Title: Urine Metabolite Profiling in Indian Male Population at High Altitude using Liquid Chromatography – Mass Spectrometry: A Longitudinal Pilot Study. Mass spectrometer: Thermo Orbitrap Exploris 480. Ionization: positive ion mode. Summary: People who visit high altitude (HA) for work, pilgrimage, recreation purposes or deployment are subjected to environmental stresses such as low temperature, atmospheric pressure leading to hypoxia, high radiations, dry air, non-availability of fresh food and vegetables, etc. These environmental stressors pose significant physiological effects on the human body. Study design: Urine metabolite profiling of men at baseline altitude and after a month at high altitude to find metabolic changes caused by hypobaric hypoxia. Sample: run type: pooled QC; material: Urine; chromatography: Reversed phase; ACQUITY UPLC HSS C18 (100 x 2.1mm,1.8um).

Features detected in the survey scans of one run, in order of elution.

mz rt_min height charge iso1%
292.0853 4.10 4.8e6 1 12
187.1442 4.10 4.6e6 - -
436.2295 4.10 4.6e6 1 19
198.1126 4.10 4.3e6 - -
605.2192 4.10 3.0e6 1 34
313.1507 4.10 2.6e6 - -
224.1283 4.12 1.6e7 1 10
165.0547 4.12 1.1e7 1 11
213.1235 4.12 8.5e6 - -
381.0796 4.12 8.3e6 - -
174.0221 4.12 7.9e6 - -
151.1231 4.12 4.8e6 - -
156.0115 4.12 4.6e6 - -
160.0968 4.12 4.4e6 - -
693.9827 4.12 4.1e6 3 102
268.1658 4.12 2.9e6 - -
397.0537 4.12 2.7e6 - -
247.1114 4.12 2.4e6 - -
166.0863 4.12 2.3e6 - -
670.2203 4.14 9.5e6 - -
162.0221 4.14 4.9e6 - -
318.1662 4.14 4.9e6 - -
618.7838 4.14 3.6e6 2 88
171.1493 4.14 2.7e6 - -
320.2070 4.15 1.5e7 1 13
313.1278 4.15 1.2e7 - -
683.6511 4.15 7.5e6 3 99
425.1897 4.15 6.7e6 - -
200.0378 4.15 6.1e6 - -
181.0852 4.15 6.0e6 - -
326.1098 4.15 5.6e6 - -
263.1027 4.15 3.9e6 - -
414.1812 4.15 3.7e6 - -
334.1124 4.15 3.5e6 - -
307.0925 4.15 2.9e6 - -
590.2572 4.15 2.7e6 - -
595.3203 4.15 2.5e6 - -
314.1600 4.15 2.5e6 - -
346.2228 4.17 1.5e7 1 20
362.1562 4.17 8.6e6 1 12
173.0810 4.17 8.0e6 - -
155.0704 4.17 7.8e6 - -
418.1727 4.17 6.8e6 1 21
376.1971 4.17 5.6e6 - -
196.0970 4.17 5.2e6 - -
243.1341 4.17 5.2e6 - -
139.1231 4.17 4.9e6 - -
334.1612 4.17 4.1e6 - -
137.0598 4.17 4.1e6 - -
329.0806 4.17 3.8e6 - -
226.1076 4.17 3.6e6 - -
301.0491 4.17 3.4e6 - -
286.1651 4.17 2.4e6 - -
526.2442 4.17 2.4e6 2 52
277.1185 4.18 1.2e7 1 14
115.0754 4.18 7.2e6 - -
397.1973 4.18 5.9e6 - -
273.1448 4.18 5.2e6 - -
441.1874 4.18 3.7e6 - -
395.1455 4.18 3.5e6 1 42
275.1604 4.18 2.7e6 - -
337.0592 4.18 2.6e6 - -
607.2401 4.18 2.4e6 - -
340.2234 4.18 2.4e6 - -
409.2087 4.20 8.5e6 1 24
390.1400 4.20 5.6e6 - -
241.1185 4.20 4.2e6 - -
172.0970 4.20 4.1e6 - -
385.1123 4.20 3.1e6 - -
412.1818 4.20 2.6e6 - -
297.1811 4.22 2.0e7 1 22
158.0813 4.22 1.5e7 1 7
143.1179 4.22 1.1e7 1 14
724.3331 4.22 1.0e7 3 96
492.1842 4.22 9.1e6 - -
190.1075 4.22 6.3e6 - -
743.3404 4.22 5.5e6 3 132
433.1459 4.22 4.9e6 - -
179.0704 4.22 4.1e6 - -
459.1727 4.22 3.6e6 - -
1085.9963 4.22 3.5e6 - -
295.2131 4.22 3.4e6 - -
255.0841 4.22 3.3e6 - -
143.0701 4.22 3.2e6 - -
445.1821 4.22 2.8e6 - -
209.0922 4.23 2.2e7 1 13
259.2018 4.23 1.6e7 1 13
237.1234 4.23 1.3e7 - -
391.2321 4.23 1.1e7 - -
186.1259 4.23 9.8e6 - -
489.1179 4.23 8.9e6 - -
167.1180 4.23 8.9e6 1 11
463.2556 4.23 6.0e6 - -
256.0753 4.23 5.3e6 - -
223.0845 4.23 5.2e6 - -
197.0810 4.23 5.0e6 - -
394.1137 4.23 4.5e6 - -
187.1442 4.23 4.3e6 - -
267.0977 4.23 4.3e6 - -
218.0813 4.23 2.5e6 - -
253.1186 4.25 1.5e7 - -
368.1456 4.25 9.4e6 1 20
318.1913 4.25 9.3e6 1 17
231.1341 4.25 9.1e6 1 12
271.1291 4.25 4.4e6 - -
690.3133 4.25 4.2e6 2 48
313.1033 4.25 3.9e6 - -
230.1865 4.25 3.3e6 - -
286.1288 4.25 3.2e6 - -
231.1705 4.25 3.1e6 - -
375.1403 4.25 2.8e6 - -
312.0573 4.25 2.6e6 - -
409.1722 4.25 2.5e6 - -
366.1775 4.25 2.4e6 - -
143.0704 4.26 2.1e7 1 9
661.8024 4.26 2.1e7 2 51
121.0285 4.26 2.0e7 1 9
219.1130 4.26 1.4e7 - -
439.2556 4.26 9.3e6 - -
296.1355 4.26 8.8e6 - -
332.1343 4.26 8.5e6 1 20
197.0558 4.26 7.9e6 - -
459.1073 4.26 6.4e6 - -
183.1017 4.26 6.0e6 - -
165.1387 4.26 4.7e6 - -
190.0897 4.26 4.5e6 - -
192.1020 4.26 4.3e6 - -
209.1286 4.26 4.1e6 - -
165.0911 4.26 3.8e6 - -
368.0980 4.26 3.5e6 - -
418.1348 4.26 3.1e6 - -
203.0915 4.26 2.6e6 - -
370.1137 4.26 2.5e6 - -
359.1340 4.26 2.5e6 - -
448.2199 4.26 2.5e6 - -
158.0965 4.26 2.4e6 - -
308.1529 4.26 2.4e6 - -
334.1863 4.28 2.1e7 1 20
486.2563 4.28 1.5e7 1 26
316.1757 4.28 6.5e6 - -
220.1544 4.28 5.9e6 - -
508.2295 4.28 5.7e6 - -
176.1071 4.28 5.6e6 - -
273.1447 4.28 5.2e6 - -
432.2169 4.28 5.0e6 - -
385.1252 4.28 4.1e6 - -
535.2405 4.28 3.9e6 1 31
394.1715 4.28 3.4e6 1 17
126.0550 4.28 3.2e6 - -
193.0973 4.28 2.8e6 - -
633.8019 4.30 1.0e7 2 60
195.1129 4.30 6.9e6 - -
301.0855 4.30 6.5e6 1 24
314.0921 4.30 6.3e6 - -
442.2077 4.30 5.5e6 1 25
328.1870 4.30 4.8e6 - -
282.1450 4.30 4.6e6 - -
396.1869 4.30 3.5e6 - -
635.2894 4.30 3.3e6 2 92
319.1747 4.30 2.9e6 - -
355.1867 4.30 2.8e6 - -
760.0184 4.30 2.6e6 - -
304.1757 4.31 2.1e7 1 14
332.1707 4.31 1.6e7 1 16
245.1498 4.31 1.3e7 - -
356.1345 4.31 7.5e6 - -
299.1240 4.31 5.8e6 - -
215.1392 4.31 5.2e6 - -
441.2239 4.31 5.0e6 1 27
171.0652 4.31 4.4e6 - -
367.1503 4.31 4.3e6 1 22
393.1694 4.31 3.8e6 - -
356.1453 4.31 2.8e6 - -
736.0051 4.31 2.7e6 3 135
107.0492 4.31 2.6e6 - -
427.2444 4.31 2.6e6 - -
228.1345 4.31 2.6e6 - -
215.0916 4.33 9.2e6 - -
170.0813 4.33 7.3e6 - -
348.1479 4.33 3.5e6 - -
330.1372 4.33 2.4e6 - -
262.0382 4.35 1.8e7 - -
287.1604 4.35 1.0e7 - -
197.1286 4.35 1.0e7 - -
726.8339 4.35 7.1e6 2 68
346.1136 4.35 7.0e6 - -
195.0654 4.35 6.3e6 - -
160.0965 4.35 6.1e6 - -
216.1232 4.35 5.1e6 - -
197.0810 4.35 4.7e6 - -
299.1604 4.35 4.2e6 - -
196.0965 4.35 3.4e6 - -
153.0547 4.35 3.4e6 - -
146.0601 4.35 3.4e6 - -
290.1601 4.35 2.7e6 - -
233.1022 4.35 2.7e6 - -
290.1059 4.35 2.7e6 - -
322.0706 4.35 2.5e6 - -
358.1137 4.35 2.5e6 - -
270.1927 4.35 2.4e6 - -
206.1006 4.36 1.6e7 - -
330.0823 4.36 1.6e7 1 15
344.2071 4.36 1.5e7 - -
280.0851 4.36 1.4e7 - -
262.0746 4.36 7.5e6 - -
118.0648 4.36 3.1e6 - -
311.1240 4.36 3.0e6 - -
364.2334 4.36 2.4e6 - -
533.1769 4.38 7.0e6 1 26
562.2034 4.38 6.0e6 - -
508.2405 4.38 4.7e6 - -
252.1344 4.38 4.1e6 - -
169.0496 4.38 3.6e6 - -
201.1235 4.38 3.4e6 - -
466.1283 4.38 3.3e6 - -
712.2495 4.38 2.8e6 - -
437.1923 4.38 2.7e6 - -
181.0720 4.38 2.7e6 - -
170.0602 4.39 2.2e7 - -
144.0809 4.39 1.7e7 1 13
118.0652 4.39 1.3e7 1 8
100.0757 4.39 1.3e7 - -
484.1753 4.39 1.3e7 1 24
409.1875 4.39 1.1e7 - -
174.1126 4.39 1.0e7 - -
670.2179 4.39 1.0e7 1 33
327.1553 4.39 9.5e6 - -
688.2648 4.39 7.1e6 - -
581.2344 4.39 6.4e6 1 26
481.2184 4.39 6.4e6 - -
160.0758 4.39 5.6e6 - -
132.0808 4.39 5.2e6 - -
280.1215 4.39 4.7e6 - -
412.1574 4.39 4.3e6 - -
206.0945 4.39 3.4e6 - -
673.1808 4.39 3.3e6 - -
223.1000 4.39 3.0e6 - -
301.1761 4.39 2.9e6 - -
241.1185 4.39 2.4e6 - -
513.2083 4.41 2.3e7 1 26
460.2195 4.41 1.6e7 - -
657.1862 4.41 9.6e6 1 37
625.2606 4.41 6.9e6 1 44
369.1507 4.41 4.0e6 - -
572.2088 4.41 3.8e6 - -
226.3726 4.41 3.5e6 - -
326.1448 4.41 3.1e6 - -
130.0651 4.41 2.8e6 - -
595.2135 4.41 2.6e6 - -
302.1600 4.43 2.2e7 1 17
132.0445 4.43 1.1e7 - -
150.0550 4.43 1.1e7 - -
127.0390 4.43 6.6e6 - -
465.1807 4.43 5.8e6 - -
238.1188 4.43 5.4e6 - -
348.0692 4.43 5.1e6 - -
168.1132 4.43 4.8e6 - -
315.1553 4.43 4.0e6 - -
343.1139 4.43 3.9e6 - -
433.2085 4.43 3.7e6 - -
397.1214 4.43 3.7e6 - -
583.2504 4.43 3.6e6 - -
210.1238 4.43 3.4e6 - -
151.0867 4.43 3.2e6 - -
242.0517 4.44 1.9e7 1 8
229.1184 4.44 1.8e7 1 11
306.0442 4.44 1.3e7 - -
266.0517 4.44 1.1e7 - -
238.0568 4.44 9.7e6 - -
261.0906 4.44 7.3e6 - -
196.0462 4.44 7.2e6 - -
244.1545 4.44 5.7e6 - -
183.1129 4.44 5.3e6 - -
243.1704 4.44 3.6e6 - -
412.1642 4.44 3.1e6 - -
489.2348 4.44 3.1e6 - -
423.1989 4.44 2.5e6 - -
274.1651 4.46 7.7e6 - -
329.1202 4.46 6.7e6 - -
156.1132 4.46 5.0e6 - -
385.2337 4.46 4.3e6 - -
490.2297 4.46 2.6e6 - -
442.2078 4.46 2.4e6 - -
288.1808 4.48 1.8e7 1 14
307.1267 4.48 1.7e7 1 13
286.1401 4.48 1.7e7 1 13
447.2165 4.48 1.1e7 - -
399.2131 4.48 9.6e6 1 28
160.0969 4.48 9.1e6 - -
312.1015 4.48 9.0e6 - -
164.0377 4.48 8.4e6 - -
268.1182 4.48 7.4e6 1 16
151.0755 4.48 7.1e6 - -
545.2822 4.48 6.5e6 - -
267.1342 4.48 5.4e6 - -
333.0754 4.48 5.0e6 - -
118.0863 4.48 5.0e6 - -
201.0330 4.48 4.7e6 - -
321.1811 4.48 4.2e6 - -
142.0863 4.48 4.1e6 - -
242.1502 4.48 4.1e6 - -
234.0796 4.48 3.8e6 - -
225.1236 4.48 3.0e6 - -
718.8363 4.48 3.0e6 2 69
157.0860 4.48 2.9e6 - -
456.2235 4.48 2.8e6 - -
362.1451 4.48 2.8e6 - -
323.1007 4.48 2.6e6 - -
310.1400 4.48 2.5e6 - -
185.1173 4.48 2.5e6 - -
316.1757 4.49 6.0e6 - -
216.1232 4.49 5.1e6 - -
208.1446 4.49 5.0e6 - -
348.1769 4.49 4.7e6 - -
239.1491 4.49 4.6e6 - -
132.1020 4.49 4.5e6 - -
290.1964 4.49 4.1e6 - -
198.1126 4.49 4.0e6 - -
113.0598 4.49 3.2e6 - -
122.0271 4.49 2.6e6 - -
244.1181 4.49 2.6e6 - -
231.0435 4.49 2.5e6 - -
163.0503 4.51 9.6e6 - -
294.1009 4.51 8.9e6 1 11
311.1604 4.51 7.1e6 - -
136.0618 4.51 5.9e6 - -
269.1498 4.51 5.7e6 - -
124.0394 4.51 4.9e6 - -
338.0873 4.51 3.7e6 - -
219.1130 4.51 3.5e6 - -
182.0580 4.51 2.6e6 - -
267.1454 4.51 2.4e6 - -
254.1026 4.52 1.8e7 1 16
132.0445 4.52 1.7e7 - -
197.0922 4.52 9.7e6 - -
192.1055 4.52 8.6e6 - -
395.0946 4.52 7.3e6 1 16
129.0659 4.52 4.7e6 - -
275.1103 4.52 4.5e6 - -
383.2182 4.52 4.2e6 - -
387.1879 4.52 4.1e6 - -
253.1158 4.52 4.0e6 - -
286.1651 4.52 3.9e6 - -
128.1071 4.52 3.7e6 - -
147.0765 4.52 3.5e6 - -
243.1231 4.52 3.3e6 - -
281.1056 4.52 3.0e6 - -
213.1235 4.52 3.0e6 - -
189.1235 4.52 2.7e6 - -
618.2921 4.52 2.6e6 2 47
341.0917 4.52 2.3e6 - -
444.2092 4.52 2.3e6 - -
150.0551 4.54 2.0e7 1 8
203.0916 4.54 2.0e7 - -
196.0606 4.54 1.2e7 - -
253.1284 4.54 1.1e7 - -
348.0694 4.54 9.3e6 - -
394.1349 4.54 6.1e6 - -
343.1139 4.54 5.8e6 - -
158.1177 4.54 4.4e6 - -
609.7787 4.54 4.2e6 2 63
372.0929 4.54 4.2e6 - -
270.1550 4.54 3.3e6 - -
121.0285 4.54 2.9e6 - -
414.1611 4.54 2.8e6 - -
243.0840 4.54 2.8e6 - -
692.3731 4.54 2.7e6 - -
720.3419 4.54 2.7e6 2 108
292.0853 4.54 2.3e6 - -
318.1663 4.56 9.7e6 1 14
290.1602 4.56 7.2e6 - -
129.0547 4.56 7.1e6 - -
366.1300 4.56 5.3e6 - -
394.1714 4.56 3.6e6 - -
215.1756 4.56 3.2e6 - -
192.0691 4.56 3.1e6 - -
221.1022 4.56 2.7e6 - -
226.0712 4.57 1.5e7 1 13
180.0657 4.57 1.0e7 1 14
190.0501 4.57 5.0e6 - -
298.1652 4.57 5.0e6 - -
183.0653 4.57 4.1e6 - -
218.0847 4.57 3.5e6 - -
243.1705 4.57 3.0e6 - -
227.1393 4.57 2.9e6 - -
209.1386 4.57 2.6e6 - -
273.1448 4.57 2.4e6 - -
171.0653 4.59 1.7e7 1 16
255.2070 4.59 1.4e7 1 15
338.1351 4.59 5.9e6 - -
165.0547 4.59 4.9e6 - -
373.1246 4.59 4.3e6 - -
280.0489 4.59 4.2e6 - -
222.1603 4.59 3.6e6 - -
262.1650 4.59 2.9e6 - -
204.1231 4.59 2.6e6 - -
265.1185 4.60 1.7e7 1 16
111.0441 4.60 1.5e7 - -
276.1807 4.60 1.3e7 1 16
231.1705 4.60 1.2e7 - -
